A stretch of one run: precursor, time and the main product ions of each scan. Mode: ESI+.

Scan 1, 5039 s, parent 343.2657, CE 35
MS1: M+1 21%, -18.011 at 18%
221.241 3.9 | 307.224 8.4 | 325.186 100.0

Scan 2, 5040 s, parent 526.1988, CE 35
181.156 24.3 | 195.217 100.0 | 327.335 24.8 | 464.344 34.2 | 466.316 42.9 | 467.066 18.3 | 477.396 50.6 | 479.690 30.6 | 480.405 22.4 | 490.469 34.8 | 507.246 45.6 | 508.442 64.8 | 509.574 30.4 | 516.825 25.6

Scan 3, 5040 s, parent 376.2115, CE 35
133.003 100.0 | 181.113 27.1 | 223.239 35.7 | 247.161 25.6 | 307.223 22.6 | 312.874 23.3 | 330.956 18.9 | 340.249 33.1 | 341.062 66.2 | 345.064 75.0 | 348.324 67.5 | 357.789 74.5 | 359.235 41.0 | 367.338 35.3

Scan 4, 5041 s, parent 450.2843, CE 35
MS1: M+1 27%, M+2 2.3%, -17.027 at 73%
251.089 8.5 | 269.019 15.2 | 414.657 3.9 | 432.491 53.1 | 433.112 100.0

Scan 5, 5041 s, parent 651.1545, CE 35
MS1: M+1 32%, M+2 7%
271.069 100.0 | 313.257 3.6 | 433.136 7.8 | 475.299 3.2 | 509.363 29.8 | 510.430 7.0 | 519.195 72.9 | 565.176 6.3

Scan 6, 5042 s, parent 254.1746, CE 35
150.838 29.5 | 152.050 23.6 | 162.192 13.7 | 175.951 21.9 | 194.075 14.1 | 195.814 12.8 | 206.108 18.4 | 208.116 47.0 | 209.941 12.1 | 218.193 45.2 | 226.089 34.0 | 236.163 100.0 | 237.074 15.0 | 239.130 15.5

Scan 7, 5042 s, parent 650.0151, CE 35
271.047 9.9 | 313.288 7.9 | 367.029 7.6 | 411.343 5.0 | 463.082 3.3 | 509.373 100.0 | 562.714 3.3 | 575.357 3.2 | 589.265 4.5 | 593.241 4.9 | 613.474 7.8 | 631.195 8.2 | 632.485 3.6 | 640.406 6.0

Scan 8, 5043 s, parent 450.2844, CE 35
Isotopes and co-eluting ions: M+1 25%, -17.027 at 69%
251.109 5.7 | 268.940 6.9 | 432.872 100.0

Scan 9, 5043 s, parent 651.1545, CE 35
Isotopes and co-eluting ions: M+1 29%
271.050 100.0 | 433.143 5.9 | 509.288 25.3 | 510.348 7.1 | 519.215 58.4 | 565.100 3.4

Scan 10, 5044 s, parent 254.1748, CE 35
110.107 9.2 | 145.873 10.3 | 151.046 43.9 | 151.934 34.4 | 176.000 21.0 | 194.068 19.1 | 206.134 53.8 | 208.053 46.4 | 209.906 20.6 | 212.175 10.8 | 218.152 45.8 | 226.217 21.6 | 236.042 100.0 | 239.023 15.6

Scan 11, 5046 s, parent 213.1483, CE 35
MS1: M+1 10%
181.057 11.0 | 182.042 100.0

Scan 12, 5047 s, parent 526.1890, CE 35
181.086 29.8 | 195.088 100.0 | 326.998 24.9 | 337.299 22.6 | 353.297 20.5 | 393.429 14.7 | 423.237 17.5 | 438.393 22.2 | 451.246 14.6 | 480.496 29.8 | 493.526 24.8 | 507.203 21.2 | 508.490 44.9 | 517.347 39.2

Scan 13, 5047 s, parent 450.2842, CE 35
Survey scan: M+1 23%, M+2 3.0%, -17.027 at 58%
249.009 4.5 | 269.048 22.8 | 269.984 8.0 | 309.299 5.5 | 319.302 6.0 | 337.242 5.5 | 363.346 6.4 | 377.200 7.9 | 391.239 8.8 | 393.310 8.0 | 404.861 7.9 | 432.658 8.4 | 433.314 53.6 | 434.026 100.0

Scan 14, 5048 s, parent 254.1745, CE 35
151.962 9.5 | 161.928 6.9 | 176.066 15.2 | 184.229 6.3 | 194.189 16.6 | 198.097 7.2 | 206.165 9.9 | 207.976 37.2 | 217.977 12.2 | 226.077 20.0 | 236.177 100.0 | 237.254 13.0 | 239.151 17.3 | 254.172 23.1

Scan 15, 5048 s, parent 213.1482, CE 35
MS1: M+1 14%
157.941 4.0 | 181.211 17.6 | 182.117 100.0 | 196.167 4.0

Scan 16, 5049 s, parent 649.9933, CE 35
221.240 5.6 | 271.063 20.2 | 313.196 9.3 | 377.441 9.1 | 391.434 5.1 | 399.281 5.5 | 475.056 7.6 | 509.383 100.0 | 531.477 8.4 | 589.463 5.2 | 593.296 6.5 | 614.129 6.2 | 631.236 17.9 | 632.329 8.4

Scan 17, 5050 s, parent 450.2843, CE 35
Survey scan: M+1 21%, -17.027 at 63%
268.933 13.0 | 270.066 10.3 | 285.863 8.6 | 293.178 5.9 | 305.144 4.7 | 349.282 4.9 | 351.402 5.1 | 363.265 12.0 | 377.227 9.3 | 391.272 23.3 | 393.345 26.5 | 419.075 8.4 | 433.410 100.0 | 434.090 72.3

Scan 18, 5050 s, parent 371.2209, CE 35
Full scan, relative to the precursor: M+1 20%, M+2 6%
191.084 12.3 | 219.234 18.2 | 273.194 33.3 | 283.315 18.4 | 289.192 12.6 | 313.177 12.8 | 327.341 18.0 | 331.411 14.7 | 337.304 31.1 | 345.196 15.6 | 350.877 11.3 | 354.326 27.6 | 355.312 100.0 | 363.998 14.3

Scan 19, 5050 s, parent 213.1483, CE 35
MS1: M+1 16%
157.990 3.1 | 181.013 10.3 | 182.008 100.0 | 196.027 4.3

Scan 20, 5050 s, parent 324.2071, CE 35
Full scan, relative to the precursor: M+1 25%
212.175 3.2 | 268.171 100.0

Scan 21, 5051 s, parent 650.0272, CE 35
271.123 17.5 | 272.032 6.8 | 313.357 29.6 | 401.322 10.6 | 427.428 7.1 | 475.047 8.4 | 491.520 6.2 | 509.299 100.0 | 535.424 7.0 | 589.260 9.4 | 594.537 7.2 | 613.371 8.1 | 631.582 30.8 | 632.455 11.7

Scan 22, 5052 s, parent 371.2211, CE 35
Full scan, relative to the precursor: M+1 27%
151.101 9.2 | 191.233 11.8 | 203.192 11.5 | 206.975 7.5 | 235.150 8.0 | 271.260 7.7 | 273.094 12.8 | 281.006 12.4 | 283.193 19.9 | 313.389 14.9 | 327.187 11.8 | 337.395 20.0 | 355.357 100.0 | 356.924 8.7

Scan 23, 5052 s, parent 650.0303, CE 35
271.180 9.3 | 345.153 4.2 | 419.332 5.3 | 451.229 4.2 | 477.463 9.2 | 508.274 6.9 | 509.471 100.0 | 561.204 4.4 | 589.399 13.4 | 593.292 9.9 | 594.597 4.7 | 617.594 4.7 | 631.545 19.8 | 632.545 10.1

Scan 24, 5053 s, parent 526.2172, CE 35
181.089 50.8 | 195.030 100.0 | 283.134 25.1 | 337.281 21.5 | 452.296 23.4 | 480.381 37.0 | 485.082 28.2 | 490.573 32.7 | 494.651 22.4 | 505.686 49.0 | 507.397 18.9 | 508.237 77.0 | 509.283 35.1 | 524.671 28.5

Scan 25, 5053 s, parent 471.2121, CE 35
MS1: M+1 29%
217.988 55.5 | 251.222 15.6 | 307.307 73.9 | 311.196 15.1 | 355.342 28.3 | 383.199 21.7 | 396.970 36.9 | 430.114 100.0 | 434.934 17.2 | 436.147 11.1 | 446.318 15.3 | 453.303 32.7 | 456.044 11.7 | 461.899 22.6

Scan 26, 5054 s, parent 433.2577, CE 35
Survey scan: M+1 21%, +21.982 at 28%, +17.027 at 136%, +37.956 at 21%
147.017 3.7 | 155.079 4.9 | 165.052 5.9 | 233.142 17.7 | 251.115 100.0 | 269.055 40.5 | 271.019 52.1 | 321.043 4.0 | 371.241 4.5 | 391.206 3.8 | 397.689 5.8 | 405.248 3.8 | 414.691 7.3 | 415.357 26.2

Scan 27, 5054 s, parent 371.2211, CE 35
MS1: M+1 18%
187.969 11.6 | 215.138 16.5 | 223.251 20.0 | 259.052 19.0 | 271.212 13.8 | 273.171 28.6 | 279.256 14.8 | 283.230 22.5 | 287.148 12.0 | 315.061 17.1 | 337.177 24.5 | 354.675 99.5 | 355.322 100.0 | 356.252 13.7

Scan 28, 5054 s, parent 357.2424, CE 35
108.967 5.0 | 151.084 38.1 | 177.069 4.6 | 191.015 8.2 | 205.009 5.9 | 219.037 4.3 | 231.096 3.8 | 255.249 7.7 | 257.106 37.6 | 269.111 5.2 | 271.151 4.7 | 273.220 4.6 | 283.101 3.9 | 339.324 100.0

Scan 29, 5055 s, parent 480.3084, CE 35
339.395 100.0 | 462.164 6.4

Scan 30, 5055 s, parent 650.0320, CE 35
271.071 44.7 | 272.080 11.7 | 313.302 14.8 | 393.262 8.4 | 421.332 10.8 | 435.302 8.7 | 475.219 8.3 | 509.261 100.0 | 589.440 11.7 | 593.117 13.3 | 607.174 12.1 | 614.289 7.3 | 617.797 14.3 | 631.231 36.4

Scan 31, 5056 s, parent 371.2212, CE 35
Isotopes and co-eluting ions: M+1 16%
164.995 20.3 | 188.908 7.1 | 202.961 8.0 | 226.902 8.2 | 229.122 8.0 | 245.261 7.9 | 253.267 11.3 | 271.048 12.6 | 297.270 7.7 | 327.184 7.4 | 335.335 6.5 | 352.678 19.1 | 353.359 100.0 | 355.095 10.8

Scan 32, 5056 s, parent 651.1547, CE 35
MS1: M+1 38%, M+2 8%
271.104 100.0 | 272.162 87.8 | 434.084 8.0 | 476.202 3.7 | 510.458 6.6 | 519.042 19.0 | 520.195 81.0 | 565.389 4.4 | 566.137 7.5

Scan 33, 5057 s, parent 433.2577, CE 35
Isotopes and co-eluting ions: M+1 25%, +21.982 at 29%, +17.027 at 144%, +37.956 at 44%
147.072 6.7 | 154.969 4.9 | 215.225 31.8 | 233.195 21.5 | 251.186 87.5 | 269.063 29.9 | 271.085 100.0 | 397.149 11.3 | 401.220 5.7 | 405.350 7.7 | 414.716 13.7 | 415.413 43.3 | 416.351 5.7 | 424.198 5.6

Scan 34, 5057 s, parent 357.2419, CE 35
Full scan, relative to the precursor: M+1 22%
109.033 6.7 | 151.090 64.0 | 188.986 4.3 | 191.137 13.5 | 205.136 6.5 | 231.176 4.3 | 255.155 11.4 | 257.276 56.6 | 271.240 5.3 | 273.271 6.2 | 283.207 5.4 | 321.278 4.5 | 329.280 4.7 | 339.266 100.0

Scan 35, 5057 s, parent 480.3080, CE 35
339.411 100.0 | 462.405 8.4

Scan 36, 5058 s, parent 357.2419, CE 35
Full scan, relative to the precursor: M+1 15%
150.961 62.1 | 176.999 4.3 | 191.119 11.4 | 205.121 9.5 | 207.150 6.9 | 221.136 4.2 | 229.134 4.6 | 231.171 6.0 | 255.120 6.0 | 257.122 54.8 | 271.159 7.2 | 283.243 7.4 | 321.282 5.1 | 339.295 100.0

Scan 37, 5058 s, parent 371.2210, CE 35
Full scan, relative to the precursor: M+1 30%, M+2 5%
164.940 9.1 | 167.012 4.5 | 201.180 4.4 | 209.043 8.3 | 259.028 6.6 | 269.032 9.0 | 271.226 8.3 | 280.949 6.2 | 287.242 4.4 | 311.212 12.1 | 325.092 8.2 | 335.352 12.0 | 353.186 100.0 | 355.016 16.1

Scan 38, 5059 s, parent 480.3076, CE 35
339.368 100.0 | 462.228 8.3

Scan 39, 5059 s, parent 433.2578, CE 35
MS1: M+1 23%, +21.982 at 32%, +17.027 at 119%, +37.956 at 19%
134.992 6.8 | 147.104 6.7 | 215.024 6.2 | 233.179 8.1 | 251.093 60.3 | 265.267 7.9 | 269.074 28.4 | 271.074 100.0 | 345.312 7.3 | 387.335 7.2 | 397.346 13.1 | 404.993 7.6 | 414.347 11.7 | 415.314 37.3

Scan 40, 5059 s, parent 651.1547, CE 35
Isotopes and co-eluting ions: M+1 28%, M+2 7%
271.020 100.0 | 272.121 99.9 | 404.202 3.7 | 434.227 8.3 | 510.306 8.1 | 518.961 26.5 | 520.041 95.4 | 566.075 8.2 | 634.008 3.1

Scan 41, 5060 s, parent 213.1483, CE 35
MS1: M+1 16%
181.030 100.0

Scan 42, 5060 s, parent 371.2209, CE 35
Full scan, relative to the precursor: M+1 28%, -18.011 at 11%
165.029 7.0 | 204.995 13.2 | 221.094 7.9 | 225.100 6.5 | 229.252 9.9 | 239.080 9.4 | 253.236 7.8 | 269.291 8.5 | 297.223 8.3 | 309.150 8.5 | 311.234 10.6 | 352.104 14.1 | 353.326 100.0 | 354.946 13.7

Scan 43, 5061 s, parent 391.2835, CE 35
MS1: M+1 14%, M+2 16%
134.839 9.1 | 148.890 100.0 | 149.951 37.9 | 166.909 37.3 | 231.260 21.2 | 248.817 15.2 | 280.115 23.0 | 347.370 10.2 | 350.370 10.2 | 356.749 11.8 | 360.074 10.0 | 374.181 69.4 | 375.072 17.2 | 378.167 14.0

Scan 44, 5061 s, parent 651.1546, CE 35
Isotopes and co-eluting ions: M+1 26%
271.075 91.9 | 272.121 100.0 | 313.318 5.1 | 399.373 3.0 | 433.974 8.5 | 510.367 5.5 | 518.918 20.8 | 520.168 87.1 | 566.070 10.1 | 633.446 10.3 | 634.330 13.9

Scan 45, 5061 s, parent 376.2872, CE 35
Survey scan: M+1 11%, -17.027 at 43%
152.024 15.1 | 154.899 15.0 | 202.173 19.2 | 274.234 14.6 | 312.247 16.9 | 316.160 27.0 | 327.300 15.9 | 331.190 26.4 | 332.204 15.3 | 340.287 38.4 | 341.174 38.4 | 344.401 14.3 | 358.354 100.0 | 359.285 52.7

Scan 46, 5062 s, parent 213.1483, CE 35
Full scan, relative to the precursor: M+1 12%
181.082 100.0

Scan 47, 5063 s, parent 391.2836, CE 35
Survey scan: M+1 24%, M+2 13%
112.866 9.6 | 149.075 100.0 | 149.947 28.7 | 167.915 10.6 | 278.780 12.0 | 293.209 12.9 | 302.836 14.1 | 347.046 14.2 | 348.347 14.4 | 356.997 21.0 | 364.382 21.0 | 365.143 12.2 | 374.119 44.6 | 374.884 62.0

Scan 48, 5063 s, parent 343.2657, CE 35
149.057 11.9 | 163.062 7.9 | 177.072 45.6 | 189.183 4.8 | 191.118 9.9 | 207.140 8.1 | 227.184 15.4 | 243.150 10.0 | 245.060 84.7 | 259.203 12.2 | 261.248 5.4 | 287.276 10.9 | 307.200 6.4 | 325.236 100.0

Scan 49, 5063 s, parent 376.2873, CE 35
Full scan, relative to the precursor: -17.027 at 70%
151.017 9.1 | 152.089 9.3 | 153.040 8.3 | 193.205 10.1 | 206.185 8.4 | 226.237 10.0 | 255.321 10.2 | 260.932 10.7 | 272.099 10.5 | 273.270 12.2 | 294.730 12.0 | 327.187 15.7 | 358.259 100.0 | 359.336 10.0

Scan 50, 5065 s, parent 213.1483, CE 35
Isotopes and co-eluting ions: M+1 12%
181.026 100.0

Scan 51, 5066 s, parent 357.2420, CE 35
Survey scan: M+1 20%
151.028 18.9 | 152.015 20.0 | 191.096 5.0 | 192.242 3.8 | 206.194 3.8 | 257.230 10.4 | 258.154 25.8 | 276.267 3.5 | 302.356 4.8 | 339.663 7.1 | 340.317 100.0 | 341.231 6.8

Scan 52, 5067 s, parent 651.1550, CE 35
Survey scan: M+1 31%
271.050 100.0 | 433.092 7.0 | 475.083 4.2 | 509.428 5.1 | 519.031 62.2 | 565.128 5.3

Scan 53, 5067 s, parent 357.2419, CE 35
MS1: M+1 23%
151.158 13.9 | 152.130 17.3 | 232.135 5.0 | 240.076 3.9 | 256.223 4.4 | 257.311 11.0 | 258.210 26.5 | 270.198 3.4 | 272.167 3.9 | 284.267 5.0 | 340.231 100.0 | 341.253 10.7 | 349.252 5.2

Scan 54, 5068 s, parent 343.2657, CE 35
137.096 5.8 | 149.124 15.7 | 163.122 8.4 | 177.128 52.8 | 191.136 10.7 | 207.021 8.8 | 227.147 14.5 | 243.209 11.4 | 245.150 100.0 | 259.158 16.0 | 261.215 8.6 | 269.260 7.9 | 287.160 12.3 | 325.277 62.0

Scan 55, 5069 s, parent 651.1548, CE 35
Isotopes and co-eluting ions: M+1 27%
271.089 100.0 | 433.156 4.1 | 475.167 3.6 | 519.150 62.6 | 565.200 5.2

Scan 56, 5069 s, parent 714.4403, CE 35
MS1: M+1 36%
307.218 13.7 | 426.112 10.2 | 499.399 29.6 | 517.339 100.0 | 577.578 14.8 | 598.478 9.7 | 601.584 14.1 | 602.421 9.4 | 625.606 14.7 | 661.091 17.1 | 670.483 12.9 | 678.903 33.1 | 695.799 33.7 | 696.446 15.3

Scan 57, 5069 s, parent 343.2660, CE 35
149.118 13.2 | 163.102 9.3 | 177.047 55.3 | 191.034 8.1 | 207.112 7.3 | 227.095 16.0 | 243.206 11.5 | 245.064 100.0 | 259.079 15.4 | 261.098 7.8 | 269.194 6.1 | 287.141 9.5 | 324.736 15.2 | 325.354 33.2

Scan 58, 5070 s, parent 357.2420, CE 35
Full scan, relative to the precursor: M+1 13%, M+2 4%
150.948 29.1 | 152.106 11.0 | 201.195 5.6 | 206.065 5.2 | 257.165 8.4 | 258.146 27.6 | 260.175 6.9 | 276.177 5.9 | 284.265 5.7 | 312.381 6.4 | 322.124 7.4 | 339.708 23.0 | 340.344 100.0 | 341.151 6.6

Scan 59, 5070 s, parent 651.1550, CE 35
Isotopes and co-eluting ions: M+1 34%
271.063 100.0 | 433.169 4.1 | 519.041 60.0 | 565.048 4.6 | 633.373 3.1

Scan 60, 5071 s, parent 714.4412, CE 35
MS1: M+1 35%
236.912 9.4 | 337.748 8.4 | 427.746 9.8 | 435.102 8.5 | 499.299 16.9 | 517.335 100.0 | 601.498 21.3 | 618.984 11.8 | 639.265 10.2 | 661.362 28.5 | 672.866 8.6 | 678.335 9.8 | 679.193 16.2 | 696.397 10.8

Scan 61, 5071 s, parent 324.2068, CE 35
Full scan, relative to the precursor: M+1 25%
212.085 3.5 | 268.158 100.0

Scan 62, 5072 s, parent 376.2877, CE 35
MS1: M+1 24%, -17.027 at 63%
175.193 11.9 | 203.077 10.1 | 211.248 14.1 | 259.902 11.2 | 274.045 25.6 | 277.161 11.9 | 295.188 12.3 | 316.996 17.8 | 319.142 20.6 | 326.796 31.3 | 331.212 21.5 | 350.705 12.7 | 358.298 100.0 | 359.060 39.4

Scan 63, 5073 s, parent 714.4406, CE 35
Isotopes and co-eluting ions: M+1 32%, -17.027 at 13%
427.417 9.8 | 468.497 7.3 | 499.386 19.7 | 517.334 100.0 | 568.091 10.2 | 601.072 18.8 | 601.763 24.0 | 611.299 7.9 | 640.428 11.5 | 653.850 10.8 | 661.300 32.7 | 678.767 15.9 | 696.493 39.3 | 697.708 14.9

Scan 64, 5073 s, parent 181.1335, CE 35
110.945 9.6 | 125.081 7.9 | 135.093 3.5 | 138.062 31.9 | 138.994 100.0 | 153.103 3.7 | 163.081 10.2

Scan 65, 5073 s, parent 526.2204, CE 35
231.171 35.3 | 263.203 25.3 | 275.266 36.6 | 312.162 42.0 | 318.145 26.3 | 338.247 42.0 | 449.479 26.4 | 477.448 42.1 | 480.104 34.0 | 490.382 70.0 | 496.276 36.2 | 507.342 72.8 | 508.318 100.0 | 509.157 96.9

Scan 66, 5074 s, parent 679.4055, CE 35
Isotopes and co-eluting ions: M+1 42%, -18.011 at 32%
301.223 19.7 | 393.384 31.7 | 395.341 18.8 | 409.389 15.1 | 499.490 38.8 | 517.317 48.2 | 519.602 27.8 | 520.385 46.7 | 531.311 16.3 | 549.142 16.3 | 619.425 19.0 | 643.349 51.4 | 649.537 22.5 | 661.213 100.0

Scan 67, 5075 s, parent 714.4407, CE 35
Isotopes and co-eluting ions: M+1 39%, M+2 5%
349.225 19.6 | 469.501 17.5 | 491.395 19.1 | 511.394 24.1 | 517.022 40.7 | 518.524 100.0 | 553.190 27.6 | 609.640 16.5 | 615.546 25.3 | 657.370 38.4 | 662.236 70.9 | 684.681 16.9 | 685.386 16.3 | 697.194 53.0

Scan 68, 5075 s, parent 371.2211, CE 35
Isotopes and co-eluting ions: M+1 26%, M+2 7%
150.916 8.8 | 205.196 28.1 | 213.159 6.6 | 229.208 7.9 | 235.150 7.7 | 253.229 5.9 | 259.025 6.4 | 277.327 6.3 | 291.762 5.2 | 299.074 16.0 | 311.242 10.2 | 344.861 8.4 | 354.958 100.0 | 357.223 11.9

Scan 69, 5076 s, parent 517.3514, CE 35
175.064 8.9 | 193.125 28.5 | 211.146 40.6 | 215.092 6.6 | 255.245 4.4 | 267.171 18.7 | 285.297 4.9 | 289.152 4.9 | 307.346 6.4 | 407.389 8.2 | 425.497 6.8 | 443.396 13.5 | 481.432 8.6 | 499.365 100.0

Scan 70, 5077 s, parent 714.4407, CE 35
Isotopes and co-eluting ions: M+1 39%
255.156 45.2 | 268.021 60.3 | 301.159 45.0 | 311.281 47.0 | 437.230 55.6 | 500.538 63.9 | 517.652 61.5 | 518.380 100.0 | 581.461 42.6 | 656.007 57.3 | 662.358 88.9 | 680.292 49.1 | 696.795 43.2 | 697.511 86.0

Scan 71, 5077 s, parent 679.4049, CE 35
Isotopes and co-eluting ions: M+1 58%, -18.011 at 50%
252.127 22.1 | 301.049 52.4 | 309.242 26.0 | 437.466 32.1 | 489.359 22.0 | 517.439 67.1 | 519.479 52.8 | 619.087 43.9 | 619.844 26.6 | 625.427 35.3 | 643.396 38.4 | 646.154 23.3 | 660.905 75.6 | 661.513 100.0

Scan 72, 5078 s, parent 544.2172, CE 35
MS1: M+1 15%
191.079 38.7 | 235.078 11.7 | 241.134 100.0 | 268.925 27.8 | 275.089 15.4 | 301.133 72.1 | 329.110 10.2 | 431.373 8.3 | 476.997 28.9 | 483.181 9.1 | 508.329 18.8 | 509.094 18.0 | 525.390 59.9 | 526.490 70.6

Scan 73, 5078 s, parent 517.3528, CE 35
175.047 9.6 | 193.133 44.4 | 211.166 63.3 | 215.242 9.9 | 249.124 6.3 | 267.107 16.0 | 307.208 12.7 | 311.189 4.7 | 389.438 4.7 | 407.336 17.0 | 425.389 13.1 | 443.427 18.1 | 481.324 5.2 | 499.312 100.0

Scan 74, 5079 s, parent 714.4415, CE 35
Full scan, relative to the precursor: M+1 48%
324.202 26.6 | 336.262 28.3 | 395.188 36.1 | 401.273 42.1 | 491.304 34.3 | 500.550 27.1 | 518.327 100.0 | 567.744 37.5 | 662.141 83.0 | 670.625 26.6 | 679.219 28.8 | 680.886 37.4 | 691.401 26.6 | 697.448 41.4

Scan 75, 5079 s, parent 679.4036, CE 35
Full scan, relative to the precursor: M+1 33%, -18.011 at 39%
300.936 10.3 | 403.258 7.0 | 433.409 6.7 | 517.386 27.9 | 535.468 8.4 | 589.170 6.4 | 612.212 12.7 | 619.777 11.3 | 621.533 7.0 | 625.430 10.0 | 634.914 10.1 | 643.103 9.3 | 644.334 7.5 | 661.252 100.0

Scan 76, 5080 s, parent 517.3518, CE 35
157.097 7.5 | 175.204 11.7 | 193.056 40.8 | 211.100 61.9 | 215.267 7.5 | 267.126 16.5 | 285.195 7.8 | 307.203 9.2 | 389.330 8.0 | 407.311 17.3 | 425.313 18.1 | 443.268 11.8 | 481.378 7.4 | 499.355 100.0

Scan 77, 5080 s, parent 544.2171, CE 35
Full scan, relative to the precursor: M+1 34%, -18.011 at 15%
190.976 40.9 | 203.087 12.9 | 235.049 13.2 | 241.134 100.0 | 245.088 10.2 | 269.012 39.6 | 275.000 23.6 | 301.061 91.6 | 476.807 24.6 | 507.348 8.4 | 508.705 38.0 | 525.349 60.0 | 526.182 23.4 | 526.859 27.0

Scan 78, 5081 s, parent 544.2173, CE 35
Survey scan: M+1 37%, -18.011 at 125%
191.008 32.7 | 203.141 14.7 | 241.165 100.0 | 247.200 5.2 | 257.084 4.8 | 269.013 26.9 | 275.171 13.3 | 300.983 92.1 | 313.279 5.7 | 476.851 19.8 | 508.529 18.4 | 509.153 22.4 | 525.376 41.6 | 526.626 39.6

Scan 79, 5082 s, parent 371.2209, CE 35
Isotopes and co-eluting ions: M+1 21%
207.080 11.1 | 221.014 10.5 | 233.267 10.6 | 239.168 8.2 | 246.116 10.0 | 271.132 9.0 | 283.025 14.0 | 287.234 7.4 | 295.340 11.4 | 311.305 7.4 | 343.340 16.9 | 352.275 8.2 | 353.325 100.0 | 354.977 32.7

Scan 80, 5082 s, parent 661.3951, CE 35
211.179 17.9 | 249.152 9.1 | 285.198 17.0 | 355.141 9.6 | 499.365 40.7 | 515.427 8.9 | 517.357 36.6 | 565.209 9.0 | 601.600 13.6 | 607.724 11.6 | 617.572 11.3 | 625.460 33.8 | 643.426 100.0 | 644.373 10.2

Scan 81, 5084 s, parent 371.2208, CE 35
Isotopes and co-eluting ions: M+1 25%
165.121 10.1 | 175.027 12.2 | 188.969 7.3 | 191.121 8.2 | 221.047 6.7 | 237.090 10.0 | 269.183 7.1 | 315.169 7.4 | 321.340 9.7 | 325.114 15.9 | 335.379 14.2 | 343.268 9.6 | 353.290 100.0 | 354.902 25.5

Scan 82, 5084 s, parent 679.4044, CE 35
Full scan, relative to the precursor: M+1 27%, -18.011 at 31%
249.168 11.1 | 268.113 11.2 | 322.861 11.7 | 407.882 17.7 | 416.307 23.5 | 516.118 11.2 | 518.537 12.6 | 521.529 11.5 | 560.496 22.4 | 594.077 11.7 | 617.880 15.7 | 644.466 13.3 | 661.717 15.9 | 662.478 100.0

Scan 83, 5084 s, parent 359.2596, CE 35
143.046 11.7 | 181.207 19.0 | 186.115 14.1 | 189.170 27.6 | 194.048 15.3 | 250.192 23.4 | 252.129 26.3 | 262.058 14.1 | 295.035 20.3 | 298.373 23.3 | 301.089 14.9 | 332.288 16.6 | 341.861 100.0 | 344.332 14.8

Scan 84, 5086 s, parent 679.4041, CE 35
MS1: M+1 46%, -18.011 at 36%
292.110 23.8 | 323.085 19.6 | 392.438 13.2 | 395.196 11.0 | 455.181 18.9 | 456.671 15.4 | 504.706 14.6 | 518.504 15.4 | 519.858 15.2 | 594.231 14.9 | 606.594 15.8 | 626.473 14.2 | 644.414 23.8 | 662.444 100.0

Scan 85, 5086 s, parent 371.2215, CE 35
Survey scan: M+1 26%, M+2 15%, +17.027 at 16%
167.116 9.4 | 231.279 13.1 | 241.182 15.8 | 279.342 10.3 | 283.257 13.9 | 297.100 24.0 | 313.119 12.5 | 335.416 11.0 | 339.260 9.9 | 343.246 14.9 | 352.340 24.5 | 353.221 100.0 | 355.165 25.4 | 362.065 19.6

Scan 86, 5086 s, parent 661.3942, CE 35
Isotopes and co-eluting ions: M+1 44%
211.113 24.2 | 227.099 13.0 | 341.188 24.0 | 415.398 23.9 | 433.429 31.3 | 485.172 15.4 | 499.313 65.0 | 517.431 44.3 | 601.416 19.7 | 615.124 19.3 | 625.318 79.9 | 629.492 13.0 | 642.875 21.8 | 643.512 100.0

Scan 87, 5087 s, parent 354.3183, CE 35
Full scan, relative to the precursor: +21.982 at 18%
185.990 4.9 | 294.973 5.6 | 312.719 11.2 | 313.364 67.6 | 330.984 30.2 | 336.294 100.0 | 337.193 3.2 | 338.364 4.0

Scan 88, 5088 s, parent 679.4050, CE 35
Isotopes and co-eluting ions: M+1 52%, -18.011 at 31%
286.236 33.8 | 301.184 69.7 | 376.135 34.0 | 429.372 48.9 | 491.195 38.6 | 500.380 91.8 | 518.487 60.4 | 536.367 52.9 | 575.968 51.4 | 620.540 38.9 | 622.383 32.9 | 644.470 68.1 | 661.624 100.0 | 662.354 99.5

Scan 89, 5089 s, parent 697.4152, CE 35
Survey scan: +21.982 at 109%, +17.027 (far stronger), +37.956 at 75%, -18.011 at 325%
287.225 24.8 | 317.305 54.9 | 370.688 26.4 | 417.097 32.7 | 433.511 20.6 | 438.296 40.7 | 449.339 20.9 | 469.431 21.1 | 583.070 33.9 | 639.538 39.1 | 647.835 24.3 | 651.293 34.3 | 679.124 100.0 | 688.065 20.9

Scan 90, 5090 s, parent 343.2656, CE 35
149.114 12.0 | 162.984 8.0 | 177.083 51.8 | 189.062 5.5 | 191.109 11.0 | 207.214 8.4 | 227.153 14.3 | 243.128 14.6 | 245.074 100.0 | 259.208 15.5 | 261.085 7.6 | 269.170 7.8 | 287.214 13.0 | 325.264 38.6

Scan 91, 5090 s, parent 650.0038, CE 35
271.008 93.3 | 272.188 29.8 | 379.241 59.8 | 458.777 33.2 | 505.539 35.2 | 536.497 36.1 | 561.520 45.9 | 575.327 50.9 | 583.458 30.3 | 589.472 100.0 | 593.132 33.6 | 613.607 38.5 | 626.778 35.3 | 631.616 52.2

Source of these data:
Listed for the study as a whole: Petroselinum crispum, blank sample
Acquired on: LTQ-FT (Thermo Fisher Scientific)
Sample: organism: Petroselinum crispum; treatment: greenhouse grown; tissue: shoot; cultivar: Paramount
Dataset: LC-MS analysis of parsley
Repository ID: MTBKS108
